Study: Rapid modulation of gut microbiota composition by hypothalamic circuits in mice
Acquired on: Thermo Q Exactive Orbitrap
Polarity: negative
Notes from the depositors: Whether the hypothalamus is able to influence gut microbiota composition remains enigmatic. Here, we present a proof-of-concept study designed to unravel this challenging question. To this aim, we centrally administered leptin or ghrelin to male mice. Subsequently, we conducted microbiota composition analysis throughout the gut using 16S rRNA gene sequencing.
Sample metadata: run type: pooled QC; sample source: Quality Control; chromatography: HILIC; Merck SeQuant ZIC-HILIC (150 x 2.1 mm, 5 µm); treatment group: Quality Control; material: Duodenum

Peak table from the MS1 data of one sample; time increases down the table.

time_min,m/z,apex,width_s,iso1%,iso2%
17.67,143.036,3.2e4,19,-,-
17.67,242.944,2.6e4,23,-,-
17.72,211.084,2.5e5,16,-,-
17.72,248.922,1.9e5,193,-,-
17.72,159.973,7.7e4,167,-,-
17.72,88.989,4.8e4,78,-,-
17.72,310.932,3.9e4,90,-,-
17.78,241.094,2.4e5,23,-,-
17.78,185.058,5.0e4,142,-,-
17.78,304.090,4.9e4,16,-,-
17.78,238.932,3.5e4,26,-,-
17.83,148.045,1.2e5,78,-,-
17.83,107.995,7.1e4,135,-,-
17.89,190.929,7.6e5,379,-,-
17.89,241.899,5.0e5,13,-,-
17.89,146.940,2.4e5,90,-,-
17.89,192.930,1.8e5,16,-,-
17.89,243.899,1.8e5,13,-,-
17.89,235.926,1.6e5,13,-,-
17.89,186.898,1.6e5,13,-,-
17.89,122.895,1.3e5,13,-,-
17.89,212.885,1.2e5,19,-,-
17.89,224.909,1.1e5,13,-,-
17.89,163.874,6.0e4,16,-,-
17.89,146.925,5.8e4,49,-,-
17.89,400.279,5.6e4,100,-,-
17.89,129.032,3.7e4,68,-,-
17.89,181.038,3.6e4,71,-,-
17.94,244.142,1.4e5,13,-,-
17.94,236.954,4.2e4,36,-,-
17.94,114.021,4.2e4,55,-,-
18.00,157.977,1.3e5,244,-,-
18.00,182.997,1.1e5,77,-,-
18.05,317.183,5.7e4,20,-,-
18.05,162.983,3.0e4,16,-,-
18.10,91.028,3.3e5,19,-,-
18.10,274.152,2.6e5,13,-,-
18.10,347.194,1.5e5,13,-,-
18.10,83.026,1.4e5,449,-,-
18.10,125.026,5.2e4,126,-,-
18.10,181.073,3.8e4,109,-,-
18.16,228.999,2.0e5,74,-,-
18.16,303.167,9.1e4,26,-,-
18.16,239.078,3.9e4,58,-,-
18.16,118.006,2.8e4,26,-,-
18.16,178.978,2.4e4,38,-,-
18.21,104.955,4.2e4,38,-,-
18.21,62.985,4.1e4,234,-,-
18.21,130.063,4.0e4,48,-,-
18.21,248.078,3.5e4,16,-,-
18.21,152.997,3.2e4,65,-,-
18.26,216.136,4.5e5,13,-,-
18.26,61.986,5.4e4,52,-,-
18.26,226.065,4.4e4,154,-,-
18.26,242.944,3.6e4,38,-,-
18.26,155.875,3.0e4,42,-,-
18.26,183.005,3.0e4,26,-,-
18.32,113.026,5.5e4,71,-,-
18.32,403.307,4.1e4,52,-,-
18.32,221.903,3.8e4,81,-,-
18.32,173.058,3.5e4,16,-,-
18.32,158.047,3.3e4,19,-,-
18.37,139.005,3.4e4,29,-,-
18.37,84.010,3.3e4,39,-,-
18.42,246.146,7.6e5,13,-,-
18.42,314.133,1.4e5,13,-,-
18.42,570.228,1.0e5,16,-,-
18.42,331.124,6.9e4,16,-,-
18.48,122.026,1.1e5,135,-,-
18.48,171.007,3.1e4,22,-,-
18.53,91.028,4.9e5,32,-,-
18.53,202.120,1.4e5,13,-,-
18.53,174.042,8.3e4,42,-,-
18.53,236.005,3.7e4,16,-,-
18.53,160.063,3.6e4,58,-,-
18.58,260.136,2.5e5,10,-,-
18.58,135.052,3.5e4,35,-,-
18.64,254.015,7.1e4,51,-,-
18.69,91.028,3.4e5,22,-,-
18.69,259.141,9.0e4,13,-,-
18.69,173.094,5.6e4,80,-,-
18.69,182.897,3.1e4,67,-,-
18.74,90.982,4.1e5,32,-,-
18.74,68.996,3.3e5,67,-,-
18.74,273.157,8.4e4,16,-,-
18.74,135.972,4.4e4,48,-,-
18.74,126.882,4.4e4,42,-,-
18.74,84.944,3.5e4,122,-,-
18.74,173.010,3.3e4,26,-,-
18.80,182.998,1.1e5,87,-,-
18.80,627.251,5.1e4,19,-,-
18.85,82.947,3.5e4,87,-,-
18.85,137.047,3.3e4,22,-,-
18.90,232.131,2.6e5,16,-,-
18.96,296.981,6.3e4,26,-,-
18.96,126.021,4.5e4,67,-,-
18.96,172.942,3.2e4,38,-,-
18.96,145.088,2.8e4,22,-,-
19.01,91.029,3.4e5,19,-,-
19.01,91.014,9.8e4,45,-,-
19.01,260.916,3.2e4,35,-,-
19.06,155.875,3.8e4,102,-,-
19.06,325.238,2.9e4,42,-,-
19.12,228.983,5.8e4,26,-,-
19.12,242.943,3.6e4,19,-,-
19.12,259.934,3.1e4,38,-,-
19.17,209.920,4.4e4,26,-,-
19.22,91.028,3.5e5,22,-,-
19.22,170.834,3.5e5,22,-,-
19.22,91.014,1.7e5,45,-,-
19.22,168.837,1.7e5,26,-,-
19.22,90.996,1.6e5,29,-,-
19.22,172.831,1.3e5,26,-,-
19.22,181.948,6.1e4,51,-,-
19.22,174.830,5.7e4,22,-,-
19.22,114.991,5.4e4,61,-,-
19.22,289.068,5.0e4,42,-,-
19.22,213.911,4.4e4,144,-,-
19.22,199.850,4.1e4,16,-,-
19.22,403.307,3.9e4,42,-,-
19.22,178.978,3.5e4,48,-,-
19.22,254.015,3.3e4,42,-,-
19.28,90.981,4.5e5,54,-,-
19.28,197.853,1.3e5,19,-,-
19.28,195.856,1.1e5,19,-,-
19.28,91.017,9.7e4,32,-,-
19.28,248.078,3.2e4,29,-,-
19.33,145.951,5.6e4,112,-,-
19.33,135.922,5.3e4,83,-,-
19.33,119.036,4.1e4,42,-,-
19.33,74.025,3.7e4,42,-,-
19.33,185.094,3.6e4,35,-,-
19.33,266.924,3.1e4,26,-,-
19.38,197.809,1.4e5,19,-,-
19.38,195.812,1.1e5,32,-,-
19.38,104.955,6.6e4,83,-,-
19.38,199.806,6.1e4,32,-,-
19.38,159.067,4.1e4,19,-,-
19.38,189.871,3.8e4,22,-,-
19.38,156.068,3.7e4,80,-,-
19.38,239.904,3.4e4,32,-,-
19.44,143.036,5.5e4,70,-,-
19.44,265.951,4.8e4,125,-,-
19.44,186.865,3.9e4,38,-,-
19.49,174.003,2.8e5,170,-,-
19.49,91.015,1.6e5,22,-,-
19.49,204.925,8.7e4,80,-,-
19.49,248.960,8.6e4,122,-,-
19.49,188.896,7.6e4,70,-,-
19.49,92.035,6.1e4,80,-,-
19.49,188.934,5.7e4,173,-,-
19.49,159.966,5.1e4,170,-,-
19.49,170.945,5.1e4,77,-,-
19.49,88.005,4.4e4,32,-,-
19.49,177.041,3.9e4,61,-,-
19.54,231.944,1.3e5,83,-,-
19.54,144.031,1.1e5,26,-,-
19.54,259.816,7.8e4,32,-,-
19.54,113.026,5.8e4,183,-,-
19.54,327.233,4.7e4,189,-,-
19.54,137.037,4.4e4,77,-,-
19.54,289.902,3.5e4,58,-,-
19.54,134.051,3.5e4,19,-,-
19.54,245.054,2.7e4,16,-,-
19.60,186.898,2.2e5,83,-,-
19.60,243.899,2.1e5,77,-,-
19.60,245.895,8.9e4,64,-,-
19.60,115.016,4.6e4,106,-,-
19.60,125.037,3.8e4,16,-,-
19.60,141.032,3.8e4,22,-,-
19.65,241.899,4.9e5,83,-,-
19.65,257.819,1.8e5,77,-,-
19.65,157.884,6.0e4,86,-,-
19.65,316.921,5.0e4,83,-,-
19.65,170.885,4.1e4,19,-,-
19.65,135.972,3.3e4,26,-,-
19.70,215.881,8.2e4,77,-,-
19.70,163.874,6.7e4,70,-,-
19.76,216.877,9.2e5,83,-,-
19.76,122.896,1.6e5,86,-,-
19.76,182.998,8.7e4,26,-,-
19.81,92.011,1.1e5,109,-,-
19.86,248.887,2.9e4,26,-,-
19.86,179.904,2.5e4,26,-,-
19.92,190.859,1.4e5,77,-,-
19.92,92.929,7.0e4,58,-,-
19.92,315.833,4.5e4,61,-,-
19.92,69.009,4.4e4,115,-,-
19.92,144.047,3.8e4,29,-,-
19.97,209.950,7.3e4,77,-,-
19.97,172.942,3.4e4,45,-,-
19.97,182.898,2.5e4,19,-,-
20.02,255.822,2.2e5,74,-,-
20.02,151.062,5.2e4,122,-,-
20.02,190.019,5.2e4,160,-,-
20.02,453.306,4.5e4,16,-,-
20.02,226.910,4.0e4,61,-,-
20.02,221.903,3.6e4,38,-,-
20.08,129.057,2.2e5,998,-,-
20.08,212.885,1.7e5,77,-,-
